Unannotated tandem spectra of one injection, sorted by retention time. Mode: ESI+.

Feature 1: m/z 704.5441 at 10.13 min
176.108 79
188.109 64
190.121 377
191.125 79
217.123 87
226.119 107
227.108 56
235.133 54
240.142 84
245.118 350
246.124 133
262.146 52
263.129 142
276.158 197
281.140 70
286.144 868
287.150 106
304.153 570
305.156 117
322.165 999
323.170 206
332.147 48
350.159 834
351.166 168
368.166 68
416.280 107
434.288 760
435.293 130
462.282 374
463.290 122
480.301 47
546.407 89
547.420 51
574.409 65
592.424 104
704.539 268

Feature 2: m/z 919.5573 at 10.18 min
520.248 103
531.236 90
561.215 314
562.211 129
579.239 84
589.211 256
591.257 179
592.269 141
593.277 640
594.280 196
607.267 137
609.275 223
610.265 73
621.238 881
622.237 622
623.235 88
635.295 217
638.232 90
639.249 351
640.244 144
641.260 92
673.301 282
674.300 165
679.319 153
690.313 129
691.312 999
692.317 318
693.328 216
871.539 73
901.545 262
902.551 241
903.565 559
904.562 307
905.571 81
917.555 83
919.560 731

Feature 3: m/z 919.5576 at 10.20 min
520.242 84
536.229 72
548.232 65
561.220 75
589.207 81
591.262 237
592.262 73
593.276 392
607.254 130
608.263 193
609.262 153
613.271 67
621.232 381
622.236 115
623.244 62
624.243 67
635.288 179
636.287 76
639.238 166
640.236 75
641.264 78
673.300 262
674.306 108
675.310 59
679.321 152
680.318 75
690.297 101
691.312 999
692.311 527
693.321 115
901.541 231
902.551 100
903.563 172
904.568 165
917.549 147
919.557 437

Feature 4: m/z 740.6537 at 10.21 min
105.071 59
149.135 64
161.140 72
171.111 60
175.147 84
184.204 49
185.133 48
189.159 49
201.160 63
215.131 48
215.180 56
235.128 58
249.145 50
267.183 45
269.191 52
273.221 51
285.219 72
293.222 49
313.245 86
337.344 46
352.248 198
403.333 66
405.358 91
408.305 371
409.309 47
411.368 46
421.346 999
422.346 298
424.339 46
439.357 472
440.354 151
441.361 66
482.387 117
483.389 61
538.438 63
738.545 46

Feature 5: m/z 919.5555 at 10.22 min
307.196 83
519.251 70
520.244 87
536.244 143
537.249 192
538.268 79
549.246 88
560.236 89
565.238 83
591.257 88
592.274 117
593.274 378
594.277 159
595.278 77
606.240 96
607.253 75
608.264 106
622.238 103
623.266 77
624.258 82
625.267 108
635.292 201
636.290 116
639.270 118
673.292 122
674.308 97
691.315 999
692.316 415
693.331 89
885.579 79
901.539 225
902.541 103
903.555 172
904.565 76
917.566 195
919.566 625

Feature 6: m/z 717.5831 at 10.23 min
112.115 56
121.105 65
124.122 52
125.094 65
133.096 47
139.109 48
152.113 55
152.146 45
161.135 96
165.088 52
167.136 45
175.113 48
175.144 45
175.160 52
187.145 53
189.168 129
203.172 68
205.195 100
257.064 51
293.218 52
297.135 47
375.251 45
406.356 46
407.381 60
423.367 52
425.331 48
457.380 48
461.329 260
462.346 120
472.417 52
543.243 45
601.492 59
637.600 75
652.572 48
697.593 66
717.576 999

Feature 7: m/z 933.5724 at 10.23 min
147.115 41
302.143 45
373.197 44
400.126 44
412.169 146
444.192 118
445.191 51
545.357 41
547.239 59
549.210 52
550.218 46
563.230 281
564.240 71
577.245 59
579.262 45
581.236 48
591.225 357
592.223 101
595.255 46
605.241 57
606.288 51
609.236 67
609.268 59
623.249 999
624.256 172
625.252 93
634.284 50
635.290 381
636.289 42
637.246 50
637.285 57
638.332 43
655.282 633
656.290 151
657.285 70
915.528 47

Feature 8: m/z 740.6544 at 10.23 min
97.097 43
109.095 59
121.103 99
133.101 66
135.082 45
141.128 48
159.112 55
175.146 69
189.128 66
189.164 52
201.165 48
215.143 51
215.177 52
219.175 56
245.153 53
245.192 42
257.197 42
274.188 46
279.232 44
352.241 194
353.249 85
370.255 88
403.332 100
408.306 327
409.322 72
421.345 999
422.346 356
423.344 44
427.324 47
439.355 483
440.356 98
482.382 147
538.441 47
594.493 54
737.572 55
738.568 100

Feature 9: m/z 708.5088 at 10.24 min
383.138 33
423.362 34
439.202 176
440.203 40
495.264 928
496.267 295
497.270 49
551.326 999
552.332 333
553.334 70
607.390 785
608.392 290
609.397 75
663.451 471
664.455 233
665.461 46

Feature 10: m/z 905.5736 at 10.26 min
95.087 65
125.125 55
238.156 57
239.095 68
245.102 58
284.236 56
413.328 57
417.290 96
505.247 61
515.241 56
517.270 57
520.250 86
521.237 58
531.232 68
533.257 118
561.241 56
575.277 59
592.257 123
593.272 234
609.240 111
609.268 139
625.266 138
626.247 81
627.247 367
628.257 143
629.245 71
787.548 62
789.562 67
797.537 79
827.514 57
886.546 78
888.544 79
901.549 57
903.547 368
903.698 62
905.574 999

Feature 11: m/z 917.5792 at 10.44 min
97.069 75
141.093 108
161.131 104
172.104 67
232.142 81
237.075 71
309.095 70
381.244 65
448.194 63
503.241 109
504.261 170
520.249 87
521.244 140
552.266 127
565.245 259
566.263 100
575.250 76
579.261 932
580.260 427
593.302 89
606.236 89
606.288 245
607.248 134
635.285 138
636.294 86
638.273 104
639.282 999
640.287 517
641.291 90
719.353 65
799.567 87
858.565 77
903.559 64
914.681 115
915.674 109
917.581 802

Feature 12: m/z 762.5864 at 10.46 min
109.106 73
135.117 58
145.103 65
165.087 88
184.071 106
221.084 58
224.069 55
234.151 84
247.095 63
250.107 63
260.134 82
263.171 55
279.201 62
288.125 99
290.217 64
292.224 61
293.236 66
336.215 114
378.330 60
382.219 111
393.217 63
436.265 57
437.293 61
437.355 173
448.344 209
451.334 65
465.348 61
472.209 60
494.347 224
495.351 94
604.480 87
606.465 349
607.466 71
650.464 393
651.457 72
762.590 999

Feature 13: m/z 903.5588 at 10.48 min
462.225 104
492.262 161
503.237 102
519.239 134
520.245 541
521.260 185
531.240 122
547.231 235
548.296 101
563.231 549
564.229 273
565.246 175
575.240 183
577.256 106
591.259 194
592.264 211
593.264 481
594.245 219
606.278 333
607.261 474
608.258 287
609.267 150
622.239 191
623.245 999
624.260 404
625.263 755
626.258 170
675.319 423
676.326 250
677.317 165
868.554 100
872.552 111
885.564 199
887.562 191
901.544 404
903.556 819

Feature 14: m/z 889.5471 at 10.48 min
148.036 59
226.184 74
227.179 53
293.170 61
381.303 53
461.295 61
483.308 56
533.257 371
534.253 147
539.244 296
540.243 67
551.225 560
552.229 205
591.254 129
592.270 211
593.278 999
594.281 443
595.278 223
596.287 100
607.260 69
608.299 55
609.268 84
610.253 223
611.249 877
612.249 288
613.273 74
614.244 67
748.536 57
839.528 66
869.565 64
871.560 95
872.523 60
886.571 88
886.651 92
887.568 271
889.547 578

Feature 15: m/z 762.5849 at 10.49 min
165.129 57
177.097 61
184.075 59
187.148 86
201.167 54
211.140 88
213.166 61
244.135 55
288.121 86
290.210 56
306.128 83
317.214 56
326.158 74
336.213 86
362.190 59
365.212 108
377.337 60
380.206 69
382.226 89
392.271 73
436.264 77
437.341 94
448.342 94
476.329 68
492.330 145
494.349 119
539.423 83
551.460 58
605.458 132
606.470 180
607.465 80
650.456 99
651.454 77
734.953 78
759.583 100
762.585 999

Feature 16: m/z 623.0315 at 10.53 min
137.063 90
165.119 92
175.148 99
191.180 108
208.967 104
226.979 143
289.936 122
294.939 111
321.264 95
329.950 122
331.958 230
349.997 99
353.946 133
355.148 156
393.964 220
413.970 180
416.982 99
455.947 110
455.985 220
457.990 172
475.983 355
477.019 113
477.978 714
478.994 156
540.008 999
541.005 96
541.035 154
557.673 116
558.019 485
559.010 148
562.389 101
603.428 119
620.554 93
621.408 108
621.447 160
623.025 933

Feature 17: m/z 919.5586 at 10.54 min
477.263 190
478.270 119
503.249 290
504.249 153
506.275 149
507.271 166
518.231 209
519.276 126
521.251 148
535.270 191
536.239 209
537.239 184
552.269 141
563.269 208
564.268 150
565.239 261
578.293 450
579.257 579
580.265 407
591.261 165
606.248 134
607.253 433
608.256 223
609.263 188
622.274 456
623.287 169
639.279 774
640.278 389
641.290 371
651.278 174
885.555 506
886.556 303
901.554 229
902.539 210
917.572 602
919.560 999

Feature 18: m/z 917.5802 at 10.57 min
481.246 69
492.240 93
503.242 303
506.268 68
518.223 82
521.244 185
536.230 86
537.245 93
547.238 75
552.268 164
553.268 114
564.268 62
565.230 198
566.251 105
578.279 140
579.263 736
580.252 386
606.234 212
607.261 491
608.247 160
609.255 97
621.229 80
622.274 427
623.297 85
638.263 99
639.282 999
640.279 297
641.287 85
799.516 145
799.563 151
800.574 76
885.548 403
886.540 181
887.546 174
901.568 112
917.574 792

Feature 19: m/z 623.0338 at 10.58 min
111.077 75
128.109 96
151.077 85
153.092 90
157.089 110
213.961 80
223.990 76
227.993 76
232.928 75
245.935 158
263.921 92
282.279 144
290.925 75
309.947 77
329.960 178
331.956 188
353.951 102
353.981 82
391.984 103
393.966 219
413.983 148
415.958 263
455.961 87
455.994 136
457.982 90
475.993 453
478.000 263
478.981 120
540.003 679
541.008 170
553.472 102
558.014 262
603.297 80
604.560 75
621.420 77
623.029 999

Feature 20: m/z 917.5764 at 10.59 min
293.170 74
311.110 58
480.253 75
503.246 153
504.243 72
518.233 80
520.260 66
521.257 117
522.261 142
533.247 62
547.261 60
549.256 65
552.276 197
553.270 66
565.241 277
566.247 78
579.257 747
580.265 352
581.262 104
606.240 118
607.255 586
608.256 260
621.247 105
622.280 96
625.253 76
638.268 74
639.279 999
640.286 244
799.544 176
800.562 65
858.553 75
885.556 347
886.558 257
887.547 119
901.539 72
917.580 426

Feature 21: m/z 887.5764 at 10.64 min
99.040 36
135.110 38
151.076 32
189.161 32
199.091 38
228.111 35
273.180 33
298.288 52
396.245 40
414.322 33
424.378 33
515.239 66
533.269 130
549.247 135
550.257 42
560.227 71
565.241 58
575.269 88
576.259 111
591.260 90
592.267 132
593.273 332
594.285 105
608.260 124
609.273 237
610.248 56
610.290 131
611.252 153
782.501 33
828.524 41
869.562 58
870.571 37
871.551 77
885.556 104
885.680 39
887.566 999

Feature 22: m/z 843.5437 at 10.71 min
123.119 23
251.128 21
347.294 22
452.350 21
459.246 27
477.259 23
503.244 715
504.245 223
505.236 42
521.257 90
522.263 29
564.241 24
565.241 999
566.250 506
567.248 60
575.253 21
843.541 191

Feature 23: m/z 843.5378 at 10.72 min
137.132 28
139.073 22
491.211 49
503.240 670
504.246 268
505.245 41
521.255 150
522.267 31
565.243 999
566.246 329
567.251 100
843.538 97

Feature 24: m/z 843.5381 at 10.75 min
491.203 44
503.241 746
504.249 180
505.255 35
521.253 115
522.257 60
564.230 34
565.241 999
566.247 378
567.240 54
568.249 27
843.526 87

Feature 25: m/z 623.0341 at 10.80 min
105.986 200
123.012 96
123.079 98
125.991 121
183.945 108
204.089 89
204.178 109
230.917 125
243.944 89
266.987 125
268.978 108
287.947 121
329.962 138
354.954 91
393.971 271
413.190 89
413.977 431
414.980 141
415.970 106
455.982 387
456.984 89
462.406 128
475.989 182
477.987 256
497.028 109
526.347 93
540.002 999
558.005 360
623.028 780

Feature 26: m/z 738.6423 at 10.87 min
125.023 32
133.096 39
135.115 33
138.139 34
153.086 33
159.122 33
162.130 32
167.110 46
199.071 41
200.124 32
217.159 58
219.087 42
221.022 33
222.162 35
229.155 33
239.054 135
259.174 40
259.203 34
271.225 62
283.241 43
309.269 40
321.247 35
323.274 41
397.260 31
399.290 33
405.355 95
423.359 999
424.365 132
425.379 51
439.351 39
673.548 44
677.539 38
693.566 39
717.567 43
735.573 36

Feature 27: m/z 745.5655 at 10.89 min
135.117 125
149.098 47
178.143 49
184.075 48
197.111 65
206.202 55
213.170 53
221.216 61
222.197 51
239.054 91
270.182 46
301.212 52
392.359 46
393.251 46
406.272 48
408.370 82
411.183 69
424.360 66
435.315 47
482.333 52
521.305 238
522.342 50
524.298 63
633.438 276
634.439 63
635.441 57
682.560 48
697.584 62
743.529 64
743.601 133
745.555 999

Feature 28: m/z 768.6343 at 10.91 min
124.089 40
137.096 50
149.059 126
167.035 62
177.050 92
183.068 50
189.156 41
195.003 91
203.136 41
203.179 65
212.137 40
221.044 229
222.048 99
239.053 999
240.057 112
241.064 42
243.150 47
257.061 367
258.074 131
280.231 43
288.171 58
298.133 46
327.280 49
392.246 43
396.386 60
412.348 40
421.362 41
459.377 50
481.320 48
545.457 53
635.429 44
753.635 40
765.550 52

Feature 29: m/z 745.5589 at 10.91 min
97.101 41
105.072 38
121.087 57
127.027 37
127.113 43
138.139 35
195.003 49
203.179 49
204.179 41
209.155 56
234.148 41
241.069 41
259.177 41
261.141 42
271.236 55
289.189 43
316.192 45
321.205 38
337.224 45
370.074 43
391.175 45
405.314 39
411.197 37
418.368 37
429.385 48
441.359 44
459.354 37
521.296 65
633.434 246
634.435 140
635.449 56
636.434 40
666.619 49
691.521 39
743.599 74
745.552 999

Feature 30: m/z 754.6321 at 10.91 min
123.080 84
147.114 96
175.157 74
187.150 95
189.162 120
201.121 97
218.202 65
247.128 90
257.150 82
271.208 67
327.267 156
339.271 339
340.277 93
343.292 75
349.217 93
379.253 66
383.327 153
384.335 92
393.303 71
393.326 98
407.327 295
408.332 123
411.323 593
412.333 133
435.319 351
436.331 245
437.333 95
453.338 999
454.335 210
455.333 111
471.346 890
472.352 239
473.348 81
575.424 78
604.441 117
710.580 88

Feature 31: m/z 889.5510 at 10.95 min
95.087 34
167.105 32
309.172 33
515.214 35
517.226 36
533.224 294
534.227 89
550.218 49
551.228 113
561.207 58
562.215 77
575.270 33
579.229 57
583.248 33
592.264 90
593.244 999
594.247 509
595.243 82
607.259 39
608.257 71
608.308 35
610.254 114
610.504 32
611.250 698
611.314 49
612.250 279
613.246 46
691.446 34
722.617 32
869.565 72
870.557 39
871.522 71
871.555 87
885.549 96
886.553 106
887.565 303

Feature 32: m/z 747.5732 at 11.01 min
133.976 42
151.115 37
167.108 46
189.163 45
197.082 38
198.090 36
219.072 36
233.237 36
307.208 37
390.308 39
445.316 46
524.330 71
633.438 106
635.445 158
636.448 100
745.559 169
747.573 999

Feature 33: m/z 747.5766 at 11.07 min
121.101 49
147.121 63
151.064 57
194.995 53
203.180 67
207.092 64
207.133 69
219.177 69
241.156 58
259.081 85
272.135 54
278.224 53
309.209 63
309.266 61
325.054 48
335.187 48
368.330 48
383.323 58
406.304 66
428.321 48
435.464 48
479.281 56
521.323 154
523.356 59
633.423 74
635.444 181
636.436 78
745.558 350
745.598 189
747.571 999

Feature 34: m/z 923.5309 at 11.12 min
411.398 58
470.225 58
525.266 52
527.229 47
546.222 50
551.205 250
552.210 49
566.237 52
569.204 133
570.212 110
575.253 52
576.423 52
595.208 132
596.184 50
597.174 62
601.237 109
602.239 70
615.209 55
627.217 125
628.229 58
629.256 47
642.251 74
645.093 55
645.233 999
646.226 289
923.523 268

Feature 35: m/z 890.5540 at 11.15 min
96.091 54
97.101 74
161.098 46
187.106 52
210.126 48
229.156 110
235.145 46
474.256 48
503.218 52
509.220 56
533.257 98
534.225 52
550.219 58
551.233 55
575.264 98
576.284 49
583.245 55
592.285 138
593.239 115
593.276 196
594.229 107
595.271 69
609.266 107
610.230 47
611.253 370
612.258 266
827.538 94
828.547 57
828.611 57
862.571 51
870.565 75
886.558 498
887.483 49
887.568 999
888.569 723
890.543 97

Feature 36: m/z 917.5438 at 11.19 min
197.135 29
220.074 36
269.231 30
277.220 30
360.198 31
429.313 29
449.090 29
547.255 32
553.292 31
568.247 32
576.239 37
590.229 68
591.217 37
607.254 56
608.252 29
621.232 387
622.236 128
623.235 32
624.212 29
638.245 43
639.244 999
640.250 432
640.333 34
641.252 191
642.256 73
674.435 28
899.522 48
917.546 203

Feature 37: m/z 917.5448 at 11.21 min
159.122 59
497.303 53
538.215 63
589.217 45
620.223 51
621.236 286
622.235 155
623.253 104
639.244 999
640.249 310
641.242 142
837.977 35
899.537 44
901.526 35
914.715 35
917.557 201

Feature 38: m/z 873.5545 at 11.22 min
176.132 38
205.120 30
233.190 49
279.224 35
307.109 36
347.126 30
349.286 28
351.204 39
432.201 27
481.349 31
498.344 29
503.244 96
520.206 32
533.243 48
535.235 675
536.238 176
537.238 40
547.379 32
567.265 47
582.506 33
592.254 31
593.275 74
594.244 307
595.255 999
596.257 346
597.255 70
609.271 34
717.421 27
807.682 36
820.614 27
845.561 37
871.559 101
873.552 605

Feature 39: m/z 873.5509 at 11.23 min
467.243 21
503.240 27
504.250 29
535.236 780
536.238 229
537.249 39
567.254 21
592.258 20
593.280 65
594.249 279
595.258 999
596.260 338
597.273 51
873.551 501

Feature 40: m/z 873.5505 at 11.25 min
533.247 22
534.250 25
535.233 647
536.240 199
537.244 50
567.259 20
594.245 274
595.253 999
596.256 269
597.257 96
873.552 448

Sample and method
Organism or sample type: Atta texana
MS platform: maXis
Method: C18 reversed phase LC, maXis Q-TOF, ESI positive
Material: fungus garden
Extract: dichloromethane-methanol (2:1)
Setting: fungus garden layer D
Dataset: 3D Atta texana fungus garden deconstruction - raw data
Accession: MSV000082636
